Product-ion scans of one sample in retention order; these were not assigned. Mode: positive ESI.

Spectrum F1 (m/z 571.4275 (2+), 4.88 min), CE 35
133.0853 100
151.7251 18
170.0488 17
173.4587 36
177.1116 29
184.9250 18
185.5557 18
199.1238 20
221.6385 22
233.1262 23
233.7525 20
263.6241 19
266.0189 20
288.5262 21
400.2018 20
469.1748 21
658.5856 20
813.0284 23

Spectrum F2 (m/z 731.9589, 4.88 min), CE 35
87.0441 40
87.9419 20
89.0566 26
89.0598 100
121.0895 18
133.0862 70
167.0662 14
177.1123 22
189.8581 16
322.7643 18
377.2280 15
390.1035 19
602.7425 16

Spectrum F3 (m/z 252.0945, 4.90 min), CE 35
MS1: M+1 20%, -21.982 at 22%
60.2414 14
73.7239 16
74.6544 15
87.1999 17
90.5739 16
104.1679 15
104.5072 15
173.4627 58
198.2795 17
248.2066 17
252.0947 100

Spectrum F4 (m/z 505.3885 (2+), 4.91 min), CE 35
133.0853 66
173.4544 57
173.4639 100
177.1115 33
204.3101 11
221.1373 30
233.2636 11
264.5113 12
279.0464 11
362.2238 14
362.7198 15
444.5917 13
476.6160 13
511.8516 14
635.3854 15
652.4122 13
668.2437 12
682.4135 12

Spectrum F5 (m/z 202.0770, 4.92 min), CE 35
102.0912 3
104.0843 3
113.8991 3
115.0908 3
202.0770 100

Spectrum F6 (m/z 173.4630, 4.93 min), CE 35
61.6614 45
63.4443 39
64.1357 42
97.9354 42
104.1013 45
121.9372 44
147.3369 65
147.3465 64
147.3556 100
147.3651 83
147.3748 64
157.4058 46
173.4640 48

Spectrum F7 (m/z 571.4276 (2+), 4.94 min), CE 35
131.0690 17
133.0852 100
147.3447 19
147.3545 34
147.3644 29
147.3738 22
173.4550 24
173.4624 29
177.1113 37
186.3400 18
313.7956 17
330.4872 16
462.8859 21
576.2606 19
726.7303 17
777.7957 19
855.8368 18
906.6995 22

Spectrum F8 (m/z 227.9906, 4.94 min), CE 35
57.8997 49
72.0440 67
95.0850 70
100.0386 90
103.0536 51
145.8452 63
157.0598 70
227.9910 100

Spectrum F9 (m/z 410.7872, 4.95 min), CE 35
112.0752 92
138.0163 88
142.1818 84
184.8288 100
256.2762 88
287.2063 81
395.9705 89

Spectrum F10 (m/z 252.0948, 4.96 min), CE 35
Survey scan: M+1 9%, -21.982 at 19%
62.9050 7
170.1048 8
252.0944 100

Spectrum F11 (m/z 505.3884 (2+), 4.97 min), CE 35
133.0851 97
162.9253 23
173.4549 100
173.4652 92
177.1112 51
207.0266 22
221.1374 42
244.9364 25
315.1056 26
319.1946 25
362.2218 62
362.7231 40
365.3598 27
369.5522 28
583.8665 26
631.3341 28
712.7781 23
712.8680 26

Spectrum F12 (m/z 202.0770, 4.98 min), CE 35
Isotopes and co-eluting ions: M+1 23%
57.1691 4
68.8358 3
72.6216 4
82.4423 4
86.4785 3
103.9771 4
159.2383 4
173.4560 8
173.4646 8
202.0770 100

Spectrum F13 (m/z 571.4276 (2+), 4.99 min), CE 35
133.0853 100
144.3123 13
173.4624 62
177.1113 46
212.4763 13
221.1380 18
246.0092 13
366.7074 14
387.5220 14
400.3839 16
443.7868 15
536.4178 17
563.4188 19
679.4091 18
792.7251 17
931.1082 21
1131.5134 17
1142.9597 19

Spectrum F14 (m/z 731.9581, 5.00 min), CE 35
87.0441 35
89.0599 100
104.0425 16
133.0863 67
142.9310 19
177.1120 22
227.9860 19
252.2307 17
290.1001 20
299.1603 19
317.1485 19
353.2211 21
407.9399 18
602.5990 23

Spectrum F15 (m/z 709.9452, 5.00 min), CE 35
87.0442 32
89.0599 100
103.9923 19
133.0810 24
133.0862 85
214.0816 20
256.0843 20
337.6547 23
383.1126 23
413.4763 22
664.4566 48

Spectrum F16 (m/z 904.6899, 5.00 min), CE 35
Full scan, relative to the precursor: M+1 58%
97.8546 44
122.0145 55
132.8756 55
133.0852 81
186.9336 60
198.9056 60
271.6977 66
381.1954 70
389.2024 68
412.1418 82
492.0807 100

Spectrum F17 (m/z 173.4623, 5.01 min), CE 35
53.7340 5
66.5822 6
69.0211 7
77.8882 5
79.1912 7
85.4493 7
86.4495 7
91.7348 7
117.4227 7
119.3447 8
124.9036 7
127.1832 7
139.3364 7
145.4677 7
173.4603 100

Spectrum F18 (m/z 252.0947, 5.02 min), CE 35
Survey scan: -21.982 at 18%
59.0488 32
64.0473 24
77.0976 19
78.0215 22
148.8560 24
169.9655 22
204.9511 22
252.0944 100

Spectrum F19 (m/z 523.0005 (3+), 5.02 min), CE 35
133.0852 100
145.1229 24
147.3358 34
147.3443 44
147.3528 48
147.3628 44
147.3716 40
147.3809 38
173.4626 41
177.1116 55
221.1374 27
266.7571 28
329.0785 26
579.4181 39
635.3868 36
1112.8351 36
1164.7810 38
1275.2274 32

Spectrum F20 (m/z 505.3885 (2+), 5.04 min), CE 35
98.9970 20
102.4226 20
103.0836 25
105.9663 22
108.4410 24
114.8858 22
124.3761 28
126.6029 25
133.0854 36
135.6416 27
149.5767 32
173.4576 100
177.1115 60
284.5782 43
464.1733 41
675.6663 45
845.3166 38
857.4924 39

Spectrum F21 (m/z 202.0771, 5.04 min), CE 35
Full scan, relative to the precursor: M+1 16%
67.0232 3
90.8600 3
102.0911 3
103.0564 3
115.0309 3
117.8581 2
125.8783 3
139.8258 3
156.8920 3
202.0770 100

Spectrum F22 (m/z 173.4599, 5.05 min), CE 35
58.1602 29
62.0973 26
66.9419 26
77.9130 31
96.4584 31
99.1821 31
101.3558 28
101.5162 32
118.6960 26
141.0326 31
173.4628 100

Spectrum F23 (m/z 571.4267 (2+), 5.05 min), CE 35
117.0904 13
133.0852 73
142.1847 10
156.6172 11
173.4573 100
177.1114 30
199.6258 12
221.6393 21
260.7585 16
286.1066 13
359.4823 14
413.5692 14
484.6990 12
514.2263 19
527.5799 12
559.9362 14
894.0186 15
923.9801 13

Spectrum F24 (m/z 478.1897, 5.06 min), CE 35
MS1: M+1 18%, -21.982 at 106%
88.9789 3
102.9735 3
111.9031 3
280.1264 6
361.1466 6
450.1980 4
478.1896 100

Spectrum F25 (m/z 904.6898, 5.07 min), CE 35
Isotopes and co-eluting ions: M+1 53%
98.9248 49
104.0560 59
120.9704 54
128.0863 63
128.9304 80
166.1222 70
187.1461 81
357.7333 89
361.8024 95
505.4557 100
508.2416 95
552.2544 93
615.3193 95

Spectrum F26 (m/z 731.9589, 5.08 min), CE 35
87.0442 28
89.0599 100
112.1487 16
115.9074 15
133.0862 80
154.0719 17
157.0006 16
177.1124 34
234.9095 17
276.9743 17
336.8710 21
336.8932 16
627.1923 17
661.3060 16

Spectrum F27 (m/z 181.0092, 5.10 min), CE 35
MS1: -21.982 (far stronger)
58.0431 37
64.0943 39
78.9562 33
85.9157 34
181.0089 100

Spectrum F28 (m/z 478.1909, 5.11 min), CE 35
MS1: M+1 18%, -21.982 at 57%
89.0593 2
126.8819 1
186.9008 2
280.1259 7
357.2256 1
361.1467 7
367.8816 2
409.9025 2
478.1893 100

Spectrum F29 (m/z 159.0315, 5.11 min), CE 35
62.7368 83
63.7918 93
68.0854 81
75.3356 94
81.6761 92
115.3898 100
118.9377 84

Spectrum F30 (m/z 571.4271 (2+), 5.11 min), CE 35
133.0853 100
147.3400 18
147.3503 21
147.3591 32
173.4562 22
173.4633 31
177.1115 46
218.6742 19
221.1375 23
254.0298 18
261.8182 18
312.7805 18
426.8615 18
428.6849 21
433.4394 20
514.2261 60
563.4146 18
1018.5252 18

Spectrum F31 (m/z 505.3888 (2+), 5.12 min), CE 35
133.0854 74
159.9893 15
173.4570 100
173.4661 32
177.1113 46
179.5102 15
185.1382 15
187.3405 14
201.4138 14
215.7405 13
219.1227 13
221.1378 37
266.9901 16
315.6272 20
315.6476 18
362.2213 60
448.7990 18
722.0261 19

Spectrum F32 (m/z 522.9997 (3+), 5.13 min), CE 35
133.0853 100
134.8211 27
167.3414 29
173.4612 57
177.1111 65
190.0187 30
199.1245 40
235.8629 45
251.6512 34
260.4766 30
311.5868 30
313.6007 34
318.5730 33
452.8577 34
465.0534 37
1044.1354 39
1113.9821 41
1265.1700 39

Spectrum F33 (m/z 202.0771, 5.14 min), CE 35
59.0041 3
60.0274 3
87.0224 3
91.0571 3
202.0770 100

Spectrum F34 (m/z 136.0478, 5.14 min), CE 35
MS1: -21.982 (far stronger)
52.0000 32
91.0537 36
94.0641 37
136.0474 100

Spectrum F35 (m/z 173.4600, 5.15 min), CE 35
50.7866 51
51.3235 52
55.6592 49
55.7467 44
57.7569 49
79.0569 47
98.1628 56
98.5778 43
106.3728 45
147.3385 88
147.3480 85
147.3588 100
147.3679 88
147.3782 49
147.3864 55
173.4568 85
173.4635 62

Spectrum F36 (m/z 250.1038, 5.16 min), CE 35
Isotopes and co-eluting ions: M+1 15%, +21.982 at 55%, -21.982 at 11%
86.0708 2
114.0656 100
122.2242 1
171.2300 1
173.4555 1
173.4631 2

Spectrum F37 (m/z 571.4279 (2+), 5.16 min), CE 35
119.8813 21
133.0854 100
169.8039 23
173.4571 43
177.1115 49
178.1155 24
181.3326 20
190.2428 24
220.4308 22
221.1374 23
234.7562 23
248.9493 25
283.1745 25
315.2441 24
437.2751 26
514.2255 53
687.5629 27
889.2156 30

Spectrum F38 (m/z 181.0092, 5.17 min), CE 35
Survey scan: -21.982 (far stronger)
54.9699 31
86.7150 40
90.1523 37
113.3148 36
150.7021 33
173.4636 81
173.7693 32
181.0092 100

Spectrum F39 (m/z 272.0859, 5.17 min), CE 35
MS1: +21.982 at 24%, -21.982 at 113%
72.0874 6
123.9403 8
136.0476 100
159.0271 83

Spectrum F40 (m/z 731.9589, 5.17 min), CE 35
89.0599 100
90.0634 18
116.0650 16
119.0485 14
130.9306 16
133.0858 33
177.1124 29
198.2017 17
354.8979 16
361.4087 14
386.2211 17
444.5281 16
545.8381 16
673.8220 15

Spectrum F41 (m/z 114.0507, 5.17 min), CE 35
72.0440 47
86.0709 100
104.0813 20

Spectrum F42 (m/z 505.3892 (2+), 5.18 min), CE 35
119.6794 18
133.0853 100
137.8852 22
155.0374 19
173.4566 73
173.4666 31
173.4707 32
177.1113 40
221.1382 25
225.9362 19
388.6430 22
426.5380 25
591.3537 29
596.2558 24
754.7624 24
760.2715 25
788.6218 23
935.9323 25

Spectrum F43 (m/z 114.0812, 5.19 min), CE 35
72.0440 52
86.0709 100
104.0814 11

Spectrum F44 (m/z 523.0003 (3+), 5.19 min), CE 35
131.0935 45
133.0854 95
133.1236 36
158.5243 43
167.4925 55
173.4639 100
177.1116 71
250.2024 51
273.6766 69
295.2922 62
303.8946 60
326.5201 55
396.3974 69
620.7499 60
977.1810 62

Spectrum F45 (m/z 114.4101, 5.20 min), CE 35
56.9784 13
72.0440 82
86.0709 100
104.0813 18

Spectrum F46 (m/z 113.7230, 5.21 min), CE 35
54.1863 21
72.0441 58
72.7810 22
74.2375 23
80.4856 22
86.0709 100
102.6738 24
104.7283 20

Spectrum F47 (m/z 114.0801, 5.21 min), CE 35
72.0440 43
86.0708 100
104.0813 11

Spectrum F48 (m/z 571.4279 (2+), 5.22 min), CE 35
118.8495 18
133.0853 98
141.9128 17
154.2423 16
158.3495 17
159.9272 17
173.4548 100
173.4668 57
173.4988 17
177.1113 43
179.7034 21
221.1380 39
250.6333 21
338.1783 21
342.6330 22
488.0846 21
545.6255 22
607.6428 22

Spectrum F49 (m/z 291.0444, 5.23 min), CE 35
117.9497 8
124.9590 8
166.0920 8
195.9957 100
219.0115 14
291.0442 38

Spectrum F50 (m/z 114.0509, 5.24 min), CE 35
72.0440 29
86.0708 100
104.0813 15

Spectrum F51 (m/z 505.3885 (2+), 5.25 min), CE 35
133.0852 48
173.4528 15
173.4614 100
177.1114 23
178.6689 10
182.5008 10
197.0638 10
221.1375 26
233.1505 11
237.7720 10
303.7061 12
335.2790 10
362.2218 21
462.0287 11
497.5679 10
681.0917 10
722.7768 15
898.5834 10

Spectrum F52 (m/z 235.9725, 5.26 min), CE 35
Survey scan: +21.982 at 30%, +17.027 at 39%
102.0909 67
103.0942 36
134.1170 49
160.1327 83
161.1360 100
179.0666 29
204.9335 25
213.8212 26

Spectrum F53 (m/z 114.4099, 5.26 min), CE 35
72.0440 45
86.0708 100
104.0815 22

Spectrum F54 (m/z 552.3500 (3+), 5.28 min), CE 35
173.4505 15
173.4600 100
177.1113 30
192.8696 14
243.1510 19
259.7530 15
261.6764 14
272.4462 14
283.1742 26
398.9434 15
535.4543 43
545.8600 14
626.5848 15
826.9295 18
1171.9224 15
1238.5320 16
1354.7710 16
1440.3676 16

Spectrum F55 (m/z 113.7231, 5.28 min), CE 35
72.0441 40
86.0708 100
100.1050 21
111.1043 26

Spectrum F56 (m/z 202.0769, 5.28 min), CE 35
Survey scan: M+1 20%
57.9880 3
62.9527 3
79.9746 3
104.1193 3
202.0769 100

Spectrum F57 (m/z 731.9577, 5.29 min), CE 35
87.0441 21
89.0599 100
99.9584 15
133.0863 64
241.2803 15
384.0088 15
528.6426 16
544.3331 15
577.6716 18
580.2050 18
681.6089 16

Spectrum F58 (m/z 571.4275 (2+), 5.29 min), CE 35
108.3035 11
117.0902 16
126.7730 12
131.0697 14
133.0852 100
173.4586 61
173.4659 14
177.1112 39
221.1376 19
224.5650 15
241.4012 18
243.6521 27
263.0648 15
277.2278 17
370.1514 17
394.0924 18
417.7324 20
563.4144 27

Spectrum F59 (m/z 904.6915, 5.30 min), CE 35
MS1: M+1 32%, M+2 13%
104.1117 34
106.9753 39
107.8931 30
110.0364 37
133.0854 100
177.1110 48
196.9178 50
229.8094 58
349.4197 60
408.9725 53
468.3133 55
564.0403 57
673.7004 57
888.6621 73

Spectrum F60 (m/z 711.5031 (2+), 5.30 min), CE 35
124.6443 6
125.5287 5
133.0853 23
143.0963 6
173.4598 100
177.1120 9
191.5308 8
227.2798 7
445.7155 8
568.4901 8
711.5089 9
771.8472 7
785.7782 8
972.1351 10
1051.7025 8

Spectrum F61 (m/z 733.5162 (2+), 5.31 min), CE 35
133.0856 19
142.5161 8
155.6764 7
163.9898 8
173.4571 100
173.4668 25
177.1110 11
200.1251 8
207.5746 8
209.9532 8
232.2816 9
242.7907 8
245.5035 9
293.4842 10
412.4969 10
739.5390 10
936.1767 10
1362.0251 10

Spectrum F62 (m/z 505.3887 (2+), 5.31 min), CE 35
109.8197 8
133.0851 53
136.5143 8
155.2640 7
173.4574 100
173.4668 22
177.1111 13
199.1248 8
203.1929 9
218.8353 8
291.2115 9
362.2218 15
362.7222 14
380.9000 9
594.7747 9
672.6072 9
673.3928 9
683.2464 8

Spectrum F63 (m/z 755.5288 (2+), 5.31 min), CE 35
133.0853 26
134.3607 7
134.4819 8
138.4238 8
142.7935 8
154.5300 9
173.4537 20
173.4627 100
178.1148 9
216.8847 10
221.1373 10
313.3094 13
649.3922 10
862.2004 12
1292.5890 14
1316.5109 11

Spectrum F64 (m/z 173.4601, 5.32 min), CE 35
50.5554 34
52.3946 34
67.3236 35
70.6208 33
90.1296 40
104.6005 35
106.2886 32
139.4947 35
147.3400 49
147.3490 48
147.3596 100
147.3689 73
147.3789 43
147.3881 37
158.9524 33
173.4566 65
173.4640 38

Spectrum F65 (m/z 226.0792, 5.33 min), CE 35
68.2422 26
71.7016 21
77.2339 25
173.4626 100
178.7490 23
226.0799 65

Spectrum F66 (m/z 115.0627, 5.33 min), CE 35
70.0648 60
86.9431 26
115.0627 100

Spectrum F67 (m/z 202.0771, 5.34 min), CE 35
57.3523 3
63.7017 4
74.4825 4
92.6840 3
95.0218 3
123.5733 4
142.1575 3
156.4155 3
173.4488 5
173.4549 8
173.4624 12
189.7529 3
202.0770 100

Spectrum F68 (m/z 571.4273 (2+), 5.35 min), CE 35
117.0904 14
133.0853 73
173.4540 37
173.4632 100
174.3533 9
177.1112 30
179.4210 9
221.1376 21
274.4153 10
316.6946 10
341.3423 15
359.1160 13
428.2602 15
428.7625 16
563.4194 14
697.4339 15
973.7226 12
1014.3952 13

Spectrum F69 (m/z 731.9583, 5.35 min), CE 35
87.0441 30
89.0599 100
133.0036 17
133.0863 58
149.9926 15
171.0106 20
172.9304 18
177.1122 37
226.7991 18
332.6649 16
402.9924 18
532.8491 18
627.0710 19
690.4453 19

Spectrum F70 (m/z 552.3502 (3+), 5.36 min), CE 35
141.7297 4
166.5699 5
173.4592 100
177.1116 16
301.7650 7
455.9259 6
535.4540 31
660.4497 6
1551.1539 9

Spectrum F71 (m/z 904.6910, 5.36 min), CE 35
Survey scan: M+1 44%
109.1342 45
132.0123 50
133.9362 47
139.1415 68
152.1015 62
336.8488 75
378.9447 65
382.9041 65
542.8404 70
764.8823 75
888.6705 100

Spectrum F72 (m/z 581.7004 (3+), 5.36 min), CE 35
152.8326 10
173.4625 100
174.4303 9
177.1113 13
178.6258 12
214.0815 14
221.1376 13
255.7103 12
282.2778 12
294.1752 11
318.3769 10
537.5325 14
763.8772 13
803.5502 12
821.8315 11
1024.6038 14
1603.1758 17

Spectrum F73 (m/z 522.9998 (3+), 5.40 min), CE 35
133.0852 100
146.8829 31
173.4551 81
173.4638 57
177.1111 82
221.1375 59
222.8702 34
259.4041 36
374.8618 39
489.1167 39
647.8568 40
729.3101 47
1255.2708 45

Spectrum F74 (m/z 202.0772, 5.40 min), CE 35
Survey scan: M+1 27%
60.7636 3
68.4490 3
68.4750 3
86.1858 4
127.7432 3
134.5876 3
147.3351 3
147.3457 4
147.3554 8
147.3650 5
147.3746 5
160.8467 3
173.4604 6
183.0997 3
202.0768 100

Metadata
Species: Homo sapiens
MS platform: Obitrap ID-X Tribrid
Run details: decomposition stage: Fresh; time: 2-10 days (fresh, pre-placement); material: tibial bone; clinical group: deceased body donor; method: HILIC, positive ESI, metabolomics
Study: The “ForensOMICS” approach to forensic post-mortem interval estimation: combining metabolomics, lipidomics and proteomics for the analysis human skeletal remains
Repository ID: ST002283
